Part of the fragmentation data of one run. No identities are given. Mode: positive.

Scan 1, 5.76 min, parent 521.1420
114.093(516)
128.075(548)
204.097(440)
219.098(462)
237.165(752)
272.065(462)
282.053(451)
285.103(483)
331.173(462)
363.785(580)
365.208(462)
379.301(687)
387.176(516)
393.203(612)
393.233(730)
416.262(505)
455.298(655)
466.212(451)
486.280(526)
503.269(655)
503.329(440)
504.332(999)

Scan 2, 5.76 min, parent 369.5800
69.072(130)
93.070(118)
98.097(163)
100.111(151)
114.091(999)
114.098(444)
148.121(163)
150.133(136)
170.164(108)
181.057(123)
182.156(93)
196.171(155)
204.984(104)
210.146(158)
210.157(96)
226.145(95)
242.075(157)
253.123(119)
288.195(163)
324.167(118)
326.284(119)
351.267(94)

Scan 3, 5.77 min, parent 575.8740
114.055(441)
114.091(392)
133.086(999)
177.115(460)
201.081(382)
226.150(382)
228.155(578)
244.213(382)
250.151(588)
284.166(509)
360.997(441)
376.152(411)
399.169(431)
430.224(490)
453.353(500)
496.328(695)
523.381(431)
531.174(392)
531.409(519)
532.631(460)
535.180(529)
566.403(490)

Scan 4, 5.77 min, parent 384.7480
100.109(69)
114.090(999)
114.099(519)
124.087(81)
128.073(64)
148.125(65)
154.124(63)
155.139(67)
196.167(160)
210.153(59)
228.159(85)
229.249(56)
245.187(91)
262.131(69)
266.207(86)
267.224(95)
278.156(85)
294.162(75)
303.127(60)
303.168(60)
341.243(54)
367.175(67)

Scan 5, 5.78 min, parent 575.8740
89.063(648)
102.073(595)
137.096(500)
139.073(574)
177.103(478)
210.163(563)
216.089(500)
245.189(510)
304.770(871)
338.243(510)
367.317(999)
383.178(521)
386.668(521)
410.296(574)
495.251(521)
500.329(776)
503.170(500)
512.377(680)
522.344(471)
540.358(478)
557.926(861)
566.826(542)

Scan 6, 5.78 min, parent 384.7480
100.112(84)
111.050(41)
114.088(428)
114.095(999)
115.099(46)
132.106(59)
147.124(41)
196.171(148)
203.166(85)
210.151(52)
224.152(105)
228.161(49)
266.204(61)
281.160(154)
286.159(46)
291.249(44)
340.253(42)
345.176(165)
350.151(43)
368.155(73)
379.322(55)
380.305(57)

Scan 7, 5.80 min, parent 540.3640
114.085(301)
114.092(496)
137.037(538)
137.138(277)
212.187(286)
228.162(445)
228.170(263)
268.215(671)
296.239(374)
325.141(341)
341.253(364)
350.108(282)
372.154(369)
388.783(343)
411.311(343)
487.293(307)
499.233(999)
499.759(338)
500.246(558)
514.780(266)
523.295(548)
540.372(863)

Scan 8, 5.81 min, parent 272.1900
72.085(33)
91.054(58)
100.075(999)
100.081(272)
101.079(51)
128.046(36)
143.084(40)
145.097(38)
146.051(36)
146.062(37)
147.089(39)
148.979(41)
156.086(64)
157.099(42)
160.097(366)
171.113(57)
172.108(39)
195.137(42)
202.143(50)
239.106(52)
240.180(37)
258.126(41)

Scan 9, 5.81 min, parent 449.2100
100.116(653)
104.108(609)
112.110(442)
148.112(432)
152.113(682)
177.086(730)
184.077(549)
191.112(595)
203.054(682)
211.120(855)
212.128(595)
213.196(461)
221.107(682)
235.141(682)
252.149(509)
287.148(528)
389.202(883)
409.236(643)
420.735(807)
431.202(970)
432.281(999)
439.363(451)

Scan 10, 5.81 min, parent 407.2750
114.092(999)
153.098(116)
155.138(112)
164.148(104)
196.173(110)
196.182(106)
209.168(151)
220.194(98)
226.184(149)
228.169(172)
230.230(341)
268.213(201)
319.168(110)
325.276(176)
326.298(112)
347.143(130)
349.192(211)
389.197(103)
389.215(214)
389.245(117)
390.209(108)
390.238(205)

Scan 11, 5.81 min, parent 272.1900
100.075(999)
117.071(53)
121.067(36)
128.056(62)
129.076(77)
134.074(36)
145.104(73)
146.061(199)
148.090(62)
155.053(59)
159.125(44)
160.097(188)
161.100(75)
162.132(47)
172.119(41)
174.118(42)
187.099(36)
190.128(52)
203.139(44)
212.117(62)
254.183(46)
257.089(55)

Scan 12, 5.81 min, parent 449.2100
114.084(410)
128.103(452)
148.125(418)
207.005(469)
235.098(538)
242.159(367)
255.084(358)
288.164(444)
291.121(487)
306.178(999)
323.239(367)
335.185(452)
349.128(444)
367.159(461)
390.260(427)
391.184(734)
391.202(808)
391.215(601)
406.205(429)
417.816(435)
420.241(778)
420.747(512)

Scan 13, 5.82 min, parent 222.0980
162.135(52)
165.071(83)
166.078(88)
179.088(56)
192.084(108)
194.098(51)
206.097(68)
206.107(57)
207.105(999)
208.107(102)
220.117(126)

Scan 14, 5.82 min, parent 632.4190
71.049(535)
206.116(563)
212.177(401)
245.187(439)
297.226(372)
315.113(999)
315.123(506)
341.239(372)
355.242(462)
368.781(573)
373.203(621)
401.662(554)
408.081(353)
411.315(430)
436.214(716)
445.227(859)
459.203(468)
533.548(410)
564.793(382)
601.839(716)
603.270(420)
613.343(544)

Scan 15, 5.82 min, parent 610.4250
89.065(236)
115.099(249)
133.088(231)
268.219(314)
341.241(386)
353.276(523)
425.332(318)
453.829(288)
454.330(331)
481.374(249)
482.370(375)
509.894(288)
528.911(253)
538.414(843)
545.394(345)
560.875(336)
569.205(584)
582.275(227)
588.397(611)
601.438(384)
601.946(999)
610.418(640)

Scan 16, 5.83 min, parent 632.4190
112.108(489)
114.092(632)
127.114(645)
133.084(525)
315.120(999)
332.265(489)
354.248(513)
424.044(525)
426.319(752)
435.135(668)
438.855(573)
462.233(740)
473.889(513)
500.580(764)
511.206(513)
517.842(537)
545.276(836)
570.475(525)
590.257(501)
604.344(800)
614.220(800)
623.942(573)

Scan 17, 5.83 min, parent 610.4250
210.146(307)
228.168(313)
245.192(397)
341.243(733)
341.253(326)
390.317(276)
409.741(292)
453.859(418)
455.359(357)
472.368(264)
481.376(441)
481.874(311)
494.739(253)
537.916(999)
538.414(292)
538.944(249)
589.886(261)
592.258(311)
593.339(288)
601.942(602)
602.445(445)
610.427(557)

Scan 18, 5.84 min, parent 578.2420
221.131(235)
225.068(147)
241.099(78)
249.126(253)
269.093(332)
270.083(153)
270.093(568)
286.116(83)
296.104(345)
297.105(94)
314.114(999)
315.120(175)
332.123(849)
333.126(119)
408.118(105)
413.186(147)
461.184(513)
462.194(186)
479.192(179)
480.199(86)
528.874(78)
560.260(126)

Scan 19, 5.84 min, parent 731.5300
156.149(8)
388.207(7)
414.207(11)
467.330(7)
485.340(7)
491.111(8)
543.202(9)
553.411(8)
563.624(8)
565.914(8)
583.892(8)
585.289(9)
598.340(10)
602.968(13)
607.163(8)
651.128(8)
690.171(11)
696.396(8)
714.042(8)
715.356(12)
722.285(12)
731.540(999)

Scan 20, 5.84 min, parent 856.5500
89.062(124)
113.107(85)
133.087(536)
175.100(84)
177.112(138)
221.146(169)
231.156(97)
257.180(75)
265.170(72)
275.191(136)
353.222(64)
513.316(82)
601.404(93)
636.475(69)
839.420(93)
839.517(999)
839.557(114)
840.522(72)
840.550(118)
841.537(105)
847.395(75)
848.376(265)

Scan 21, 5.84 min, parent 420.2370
89.060(339)
107.088(500)
123.056(345)
125.076(432)
133.087(476)
134.038(822)
149.021(710)
175.083(397)
189.053(424)
213.076(478)
227.173(322)
227.183(365)
240.283(437)
245.308(305)
258.142(495)
279.173(472)
321.211(311)
357.292(305)
360.236(328)
402.273(685)
403.264(541)
420.234(999)

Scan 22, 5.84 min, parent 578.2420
120.080(97)
219.149(179)
231.074(113)
247.145(146)
249.126(259)
269.096(230)
270.091(415)
283.163(144)
286.126(178)
296.098(133)
296.110(140)
304.133(215)
314.116(999)
332.124(769)
398.161(106)
413.190(166)
459.004(139)
461.172(269)
461.189(324)
462.179(143)
479.199(100)
578.240(110)

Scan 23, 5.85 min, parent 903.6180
903.432(8)
903.493(13)
903.614(999)

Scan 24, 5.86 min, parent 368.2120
107.089(420)
111.044(287)
114.090(999)
114.098(464)
121.104(537)
137.102(614)
151.076(348)
151.118(261)
182.153(318)
196.164(308)
209.167(384)
214.119(256)
221.118(261)
240.127(302)
251.168(302)
259.092(251)
286.175(374)
298.126(266)
327.179(353)
341.153(486)
350.209(343)
368.210(277)

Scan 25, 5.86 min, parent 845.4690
261.156(7)
310.951(10)
366.228(7)
428.327(7)
430.111(9)
488.183(8)
541.121(8)
575.649(8)
586.572(11)
611.206(7)
612.799(7)
624.416(9)
669.304(12)
753.043(12)
764.439(8)
779.264(7)
783.335(10)
802.063(19)
810.869(7)
817.393(11)
828.461(12)
845.473(999)

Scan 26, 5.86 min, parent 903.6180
483.189(6)
903.615(999)

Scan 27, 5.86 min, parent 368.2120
83.057(538)
93.070(307)
98.034(487)
100.073(378)
114.091(999)
114.097(481)
115.095(340)
121.081(385)
145.099(525)
155.126(327)
166.126(333)
209.163(420)
213.203(314)
226.149(577)
230.170(378)
237.108(356)
267.117(307)
286.171(468)
287.156(417)
293.215(698)
351.206(379)
368.208(419)

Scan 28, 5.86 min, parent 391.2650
100.111(718)
109.070(603)
123.081(755)
140.074(635)
166.124(510)
167.081(648)
183.087(510)
203.096(614)
205.070(624)
205.084(718)
205.151(697)
221.196(510)
247.134(582)
263.180(510)
280.150(498)
309.226(676)
310.101(718)
310.180(686)
373.253(999)
374.267(676)
374.313(662)
391.263(826)

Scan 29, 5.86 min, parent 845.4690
113.104(6)
171.092(6)
184.111(10)
468.275(5)
552.137(5)
584.033(8)
597.197(7)
598.263(11)
615.154(7)
643.996(6)
666.331(10)
673.333(7)
783.162(9)
792.569(6)
800.221(7)
802.055(6)
817.956(6)
836.641(5)
845.474(999)

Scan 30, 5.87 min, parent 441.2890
100.112(177)
114.090(999)
114.097(854)
115.097(93)
132.106(116)
182.065(123)
196.173(212)
209.165(276)
210.153(122)
213.201(151)
227.171(89)
228.159(188)
240.211(98)
245.183(106)
265.225(105)
266.232(119)
296.747(103)
323.256(95)
326.284(95)
341.247(168)
381.188(119)
436.316(123)

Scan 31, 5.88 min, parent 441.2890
100.112(142)
109.073(79)
114.092(999)
115.093(108)
132.105(85)
140.071(70)
155.133(90)
189.061(68)
196.166(84)
196.177(135)
210.149(153)
213.198(129)
228.162(243)
246.202(61)
296.245(219)
296.750(69)
304.767(70)
341.260(83)
378.328(104)
379.292(82)
397.310(78)
406.251(108)

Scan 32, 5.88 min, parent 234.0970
80.061(158)
109.102(239)
117.076(402)
126.030(258)
131.080(206)
134.101(230)
135.119(234)
136.112(999)
136.121(211)
142.081(285)
152.145(206)
153.106(215)
153.138(323)
153.146(198)
159.086(163)
171.060(153)
171.123(206)
193.090(308)
218.101(527)
218.108(351)
219.111(422)
232.108(822)

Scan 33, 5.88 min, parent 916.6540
288.106(13)
425.124(7)
466.806(8)
512.238(8)
575.780(21)
577.209(13)
612.977(8)
618.153(7)
634.997(16)
637.252(10)
672.771(10)
703.624(15)
732.355(9)
754.839(7)
755.923(10)
772.878(12)
837.977(13)
846.803(10)
877.039(17)
901.985(23)
912.767(18)
916.648(999)

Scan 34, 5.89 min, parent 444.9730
83.090(262)
89.061(139)
114.092(999)
139.081(134)
155.128(251)
196.165(155)
196.179(266)
209.175(132)
220.186(151)
221.177(146)
228.166(232)
268.214(366)
297.240(175)
326.283(153)
327.287(222)
341.267(155)
359.139(134)
363.146(131)
363.209(213)
404.171(136)
439.360(148)
440.374(141)

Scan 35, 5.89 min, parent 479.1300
93.078(49)
96.086(46)
149.022(213)
189.064(49)
207.063(105)
212.078(46)
215.050(107)
221.137(74)
229.048(92)
265.105(999)
265.116(396)
266.112(177)
293.102(49)
363.146(51)
370.725(71)
375.107(60)
384.201(53)
395.147(58)
399.204(58)
433.259(56)
461.298(45)
462.283(47)

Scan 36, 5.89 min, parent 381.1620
109.073(147)
117.078(167)
123.084(229)
135.113(150)
149.023(999)
149.035(154)
150.029(145)
151.133(188)
163.074(197)
177.021(142)
193.016(145)
197.082(277)
205.121(200)
207.067(709)
207.145(188)
210.156(188)
227.181(191)
293.171(399)
300.140(234)
323.272(225)
363.181(272)
364.197(150)

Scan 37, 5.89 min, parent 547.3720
100.076(538)
114.088(999)
114.094(677)
115.099(517)
210.151(703)
228.169(569)
268.216(797)
311.089(538)
325.263(900)
336.160(921)
337.236(880)
339.218(538)
340.269(611)
392.296(786)
409.359(828)
414.271(548)
436.347(517)
454.323(670)
480.357(807)
512.295(569)
521.797(538)
530.252(807)

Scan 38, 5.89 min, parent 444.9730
96.082(271)
100.110(430)
114.090(810)
114.097(999)
115.094(290)
132.106(444)
135.086(245)
155.129(306)
155.139(728)
159.082(243)
217.178(309)
222.054(407)
228.158(631)
228.169(404)
266.215(243)
268.215(650)
276.724(510)
333.271(577)
333.832(440)
342.202(267)
369.253(252)
439.389(280)

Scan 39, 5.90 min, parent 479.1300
100.116(67)
129.080(72)
137.056(65)
149.024(62)
152.058(62)
207.059(58)
207.068(233)
215.069(112)
229.047(135)
244.159(51)
265.109(999)
266.109(130)
266.123(110)
293.124(54)
323.155(62)
361.200(128)
391.210(74)
412.766(61)
421.109(77)
437.730(60)
461.229(54)
461.308(89)

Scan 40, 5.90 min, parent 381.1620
105.037(72)
119.090(66)
133.107(61)
149.024(999)
149.061(81)
150.027(86)
167.088(97)
167.121(76)
173.138(60)
207.070(428)
208.119(75)
213.014(67)
216.138(60)
219.199(106)
247.098(103)
252.130(119)
254.176(65)
258.118(86)
289.158(67)
293.168(86)
293.184(60)
363.176(63)

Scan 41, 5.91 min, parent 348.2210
83.086(79)
95.083(90)
162.099(132)
185.141(82)
202.168(113)
203.162(77)
220.171(999)
221.183(208)
231.109(161)
248.163(352)
248.960(84)
266.176(105)
267.209(107)
285.250(160)
286.257(97)
289.142(210)
302.242(251)
302.253(558)
305.140(109)
320.263(138)
330.252(370)
331.251(149)

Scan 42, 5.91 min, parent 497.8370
114.092(999)
196.173(260)
209.166(169)
210.145(170)
220.183(168)
227.175(170)
268.209(186)
268.219(136)
268.714(289)
304.219(155)
341.097(195)
341.243(436)
379.320(132)
425.330(197)
443.098(119)
447.339(159)
450.986(119)
452.294(113)
467.205(131)
475.764(115)
481.278(140)
491.390(165)

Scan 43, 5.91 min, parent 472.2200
101.070(275)
112.114(270)
114.091(258)
135.084(348)
149.025(313)
156.147(322)
160.077(176)
186.116(223)
220.185(283)
228.184(210)
229.126(249)
251.116(210)
251.131(305)
283.086(180)
287.067(206)
344.185(240)
390.141(832)
394.171(197)
437.220(206)
437.275(202)
455.325(219)
472.217(999)

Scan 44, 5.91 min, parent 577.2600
70.904(245)
196.067(318)
207.033(329)
210.163(396)
276.734(591)
279.127(469)
284.220(457)
321.728(446)
331.758(419)
430.188(251)
431.186(368)
444.921(307)
481.083(999)
510.869(329)
519.275(346)
541.313(329)
542.315(262)
557.266(273)
557.755(541)
558.108(273)
560.386(457)
569.329(268)

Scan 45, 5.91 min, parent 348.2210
70.069(95)
95.085(101)
131.079(93)
165.090(96)
177.136(132)
203.170(98)
216.141(106)
220.169(999)
221.172(169)
248.147(90)
248.161(137)
248.174(247)
261.186(91)
262.212(91)
266.183(192)
267.188(103)
285.243(166)
285.263(160)
302.237(164)
302.252(762)
320.271(127)
330.240(323)

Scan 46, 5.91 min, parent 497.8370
114.066(158)
114.091(999)
114.099(598)
115.094(119)
155.132(252)
194.158(124)
207.189(127)
227.172(153)
228.166(144)
245.184(167)
268.211(201)
276.721(143)
341.245(195)
341.262(164)
359.291(170)
405.204(157)
439.366(168)
454.328(125)
464.255(384)
464.765(178)
465.274(135)
481.238(139)

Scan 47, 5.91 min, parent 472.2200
86.073(465)
96.087(418)
114.091(999)
123.089(501)
178.094(573)
179.183(349)
210.143(589)
215.153(387)
321.239(356)
329.187(364)
331.756(906)
332.162(519)
347.115(349)
355.316(372)
372.137(480)
390.134(519)
426.260(441)
441.096(403)
445.249(395)
455.280(596)
455.307(643)
464.298(581)

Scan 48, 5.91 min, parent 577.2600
109.085(501)
123.078(383)
182.163(566)
210.151(999)
226.844(429)
245.195(566)
336.160(456)
375.192(483)
384.193(912)
400.289(420)
408.104(566)
412.177(474)
430.198(438)
452.193(410)
464.262(420)
472.237(511)
477.037(712)
503.402(429)
523.745(374)
537.735(666)
557.266(420)
560.331(529)

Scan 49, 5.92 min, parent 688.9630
174.155(333)
270.138(317)
309.164(246)
324.768(246)
330.769(224)
413.355(251)
434.320(246)
463.297(256)
480.875(376)
489.369(284)
516.258(213)
528.887(229)
546.432(240)
549.504(256)
553.932(464)
588.182(295)
602.253(262)
610.949(273)
634.905(295)
673.434(273)
674.416(999)
679.979(486)

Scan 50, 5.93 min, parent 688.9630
177.118(655)
187.148(462)
224.108(430)
344.123(408)
350.721(473)
413.197(644)
439.237(687)
459.220(999)
484.670(430)
485.651(408)
500.277(644)
508.278(559)
543.293(505)
600.281(752)
609.297(881)
610.939(516)
621.327(709)
632.961(634)
671.311(537)
671.341(440)
672.370(559)
674.454(440)

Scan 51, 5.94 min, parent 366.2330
79.058(453)
90.056(571)
91.057(866)
93.072(360)
95.090(340)
107.085(379)
121.103(595)
133.104(635)
135.081(433)
135.117(595)
145.104(440)
151.115(999)
157.091(357)
161.135(543)
163.112(808)
165.126(440)
179.069(408)
267.145(580)
277.216(648)
284.166(339)
309.154(413)
309.292(808)

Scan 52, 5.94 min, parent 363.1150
79.058(393)
97.066(362)
107.048(417)
114.088(370)
134.099(661)
139.072(346)
191.069(370)
200.142(378)
206.089(401)
215.146(417)
220.168(346)
261.177(362)
272.060(346)
275.132(386)
278.148(566)
281.167(346)
282.118(346)
303.100(409)
305.108(503)
305.153(732)
345.164(999)
346.231(386)

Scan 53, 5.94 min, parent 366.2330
79.058(430)
81.070(308)
90.055(999)
90.061(459)
91.054(277)
93.070(404)
99.081(292)
111.049(270)
119.085(505)
121.063(337)
121.101(333)
131.085(270)
145.120(286)
147.119(700)
149.101(778)
151.113(421)
163.116(675)
165.126(700)
181.097(298)
210.190(286)
277.217(675)
309.288(411)

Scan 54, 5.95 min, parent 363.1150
79.062(829)
121.103(429)
123.099(459)
135.083(576)
147.085(419)
149.022(599)
149.096(409)
174.132(459)
183.090(500)
184.101(400)
207.066(689)
207.106(400)
214.094(429)
219.104(659)
219.191(479)
249.096(749)
281.138(479)
305.105(459)
317.172(459)
336.239(589)
345.169(429)
345.253(999)

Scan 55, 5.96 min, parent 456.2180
91.054(407)
107.096(436)
114.091(368)
141.095(349)
174.089(368)
183.083(368)
200.059(475)
200.116(378)
201.130(359)
239.168(999)
258.075(388)
267.121(561)
322.212(398)
327.116(398)
352.181(398)
353.153(359)
368.167(368)
397.187(359)
410.226(504)
416.783(611)
432.395(902)
439.301(388)

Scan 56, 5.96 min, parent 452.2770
99.064(363)
112.114(999)
114.091(510)
123.083(340)
125.023(377)
170.124(451)
207.140(340)
213.195(363)
228.127(422)
265.157(370)
300.101(414)
327.194(348)
338.186(533)
341.253(385)
359.775(400)
360.302(414)
363.261(444)
379.213(444)
379.773(525)
390.254(363)
409.184(348)
417.284(348)

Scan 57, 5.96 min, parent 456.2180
109.105(456)
114.093(934)
132.019(510)
147.119(706)
158.087(662)
194.119(456)
222.150(456)
238.153(488)
249.059(467)
276.213(999)
321.911(608)
325.165(597)
343.199(477)
354.163(619)
364.172(695)
389.271(488)
410.216(630)
420.246(543)
436.325(640)
438.234(570)
439.257(930)
440.220(630)

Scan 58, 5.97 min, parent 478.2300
112.117(466)
123.080(552)
174.093(495)
207.077(856)
207.097(457)
235.096(457)
251.101(713)
265.111(923)
269.165(704)
292.936(590)
304.129(495)
323.173(999)
357.125(505)
383.128(514)
391.198(475)
432.318(808)
433.225(542)
460.226(466)
460.327(580)
461.217(580)
461.236(514)
461.270(669)

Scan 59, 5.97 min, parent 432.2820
121.103(34)
135.080(37)
154.124(58)
172.133(108)
184.077(25)
196.170(39)
254.213(999)
255.214(77)
255.224(37)
258.848(25)
262.155(21)
266.174(20)
276.155(28)
287.184(22)
304.165(29)
309.046(85)
309.066(44)
310.055(29)
326.202(22)
327.203(20)
389.234(23)
415.276(25)

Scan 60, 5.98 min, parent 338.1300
135.081(167)
137.094(187)
140.112(182)
149.078(152)
151.079(219)
165.054(334)
165.062(208)
177.087(163)
195.106(155)
197.138(128)
208.098(128)
226.219(131)
233.115(679)
235.132(166)
257.179(166)
281.175(177)
291.159(999)
292.156(166)
292.172(483)
294.144(243)
307.150(238)
320.234(142)

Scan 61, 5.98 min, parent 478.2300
98.040(527)
100.113(493)
110.069(818)
151.082(594)
162.100(546)
207.074(594)
209.167(661)
221.175(650)
225.128(695)
239.089(751)
251.092(638)
262.161(840)
265.105(762)
355.124(527)
378.168(549)
397.138(539)
414.177(806)
419.201(661)
435.333(706)
442.247(605)
461.262(851)
461.316(999)

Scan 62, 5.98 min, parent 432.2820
114.092(30)
137.100(26)
154.127(50)
172.133(56)
173.147(24)
220.139(44)
254.213(999)
255.218(166)
261.117(44)
267.192(35)
294.170(61)
294.202(46)
295.173(28)
309.047(91)
309.062(27)
312.194(25)
327.056(30)
338.144(27)
414.282(35)
414.317(30)
415.086(29)
432.280(51)

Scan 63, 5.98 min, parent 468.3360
114.091(999)
121.102(254)
123.079(227)
128.078(254)
207.098(270)
249.138(328)
268.216(391)
309.263(424)
315.098(328)
316.166(301)
320.052(412)
323.237(250)
324.756(233)
326.282(433)
351.169(402)
387.197(365)
397.308(285)
402.288(254)
412.942(248)
433.244(270)
451.270(386)
451.296(254)

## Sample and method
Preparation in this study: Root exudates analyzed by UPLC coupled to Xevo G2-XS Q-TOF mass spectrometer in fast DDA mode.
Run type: pooled QC
Study: CoverCrop RootExudates LCMS/MS DDA
Repository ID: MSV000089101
